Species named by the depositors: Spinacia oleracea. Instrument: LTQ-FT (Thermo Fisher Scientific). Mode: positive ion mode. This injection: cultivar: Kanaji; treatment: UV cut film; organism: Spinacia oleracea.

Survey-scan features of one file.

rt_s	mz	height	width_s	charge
1820	552.857	9.5e3	8	-
1820	460.716	6.7e3	13	-
1822	551.353	1.4e4	92	-
1824	691.051	1.4e4	11	-
1824	614.275	1.3e4	19	-
1824	552.849	1.1e4	23	-
1824	502.589	8.8e3	21	-
1824	394.892	8.6e3	15	-
1824	1382.064	8.1e3	11	-
1824	460.707	7.5e3	15	-
1826	789.768	1.1e4	27	-
1826	425.267	7.3e3	23	-
1828	921.403	8.9e3	17	-
1828	394.900	8.7e3	8	-
1828	1105.675	8.2e3	23	-
1828	425.271	7.8e3	21	-
1828	425.277	7.0e3	6	-
1833	502.596	8.2e3	21	-
1837	552.837	1.2e4	10	-
1837	1382.033	8.2e3	21	-
1839	460.694	7.5e3	21	-
1843	683.162	1.0e4	10	1
1843	552.812	7.8e3	19	-
1845	614.232	1.1e4	15	-
1845	691.008	1.1e4	15	-
1845	309.998	1.1e4	31	-
1845	789.723	8.5e3	15	-
1845	502.565	7.3e3	27	-
1847	394.875	8.4e3	25	-
1847	1382.001	7.9e3	15	-
1847	382.030	7.1e3	36	-
1849	691.021	1.2e4	27	-
1849	304.640	7.1e3	94	-
1851	614.243	1.3e4	27	-
1851	541.611	6.6e3	21	-
1853	502.578	1.0e4	23	-
1853	368.557	7.6e3	29	-
1854	541.616	7.5e3	66	-
1860	308.001	1.1e4	8	-
1860	394.894	8.5e3	19	-
